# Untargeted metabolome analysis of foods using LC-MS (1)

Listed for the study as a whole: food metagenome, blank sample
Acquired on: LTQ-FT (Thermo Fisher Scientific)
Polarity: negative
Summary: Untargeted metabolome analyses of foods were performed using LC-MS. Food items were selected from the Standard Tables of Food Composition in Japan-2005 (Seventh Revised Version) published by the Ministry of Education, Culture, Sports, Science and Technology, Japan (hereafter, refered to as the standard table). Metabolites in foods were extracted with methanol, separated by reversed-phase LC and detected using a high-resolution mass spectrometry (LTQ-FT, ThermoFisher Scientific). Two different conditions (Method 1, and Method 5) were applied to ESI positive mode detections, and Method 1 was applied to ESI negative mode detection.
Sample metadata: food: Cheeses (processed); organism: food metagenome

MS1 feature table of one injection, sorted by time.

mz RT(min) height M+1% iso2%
700.462 39.86 7.3e4 33 -
771.369 39.86 4.6e4 60 -
1113.619 39.86 3.3e4 49 -
626.352 39.88 7.0e4 31 -
997.571 39.88 4.4e4 49 -
1235.611 39.88 3.5e4 - -
1375.675 39.90 1.6e5 69 27
1055.545 39.90 3.5e4 - -
687.331 39.90 2.6e4 - -
661.325 39.93 8.6e4 65 -
661.257 39.93 7.8e4 29 -
864.485 39.93 7.8e4 39 19
1323.663 39.93 6.6e4 70 24
932.522 39.93 6.2e4 47 -
795.379 39.93 4.4e4 40 -
1028.545 39.93 3.5e4 50 52
1477.812 39.93 2.9e4 - -
342.240 39.93 2.8e4 - -
510.305 39.96 4.8e4 - -
1238.750 39.96 3.9e4 65 26
1038.550 39.96 3.6e4 52 -
832.875 39.96 3.0e4 75 -
372.214 39.96 2.9e4 - -
1109.707 39.96 2.9e4 52 -
889.432 39.99 8.2e4 45 14
541.278 39.99 8.2e4 32 -
1120.377 39.99 5.7e4 55 -
715.327 39.99 2.7e4 29 -
559.684 40.01 7.9e4 42 -
573.304 40.01 7.1e4 32 -
758.373 40.01 7.1e4 38 -
824.345 40.01 5.4e4 38 -
622.273 40.01 5.0e4 32 -
789.426 40.01 4.7e4 36 -
1232.077 40.01 3.6e4 135 -
797.489 40.04 1.5e5 37 -
902.448 40.04 1.0e5 43 10
613.823 40.04 3.9e4 - -
1028.526 40.07 4.4e4 53 -
1139.087 40.07 4.1e4 32 -
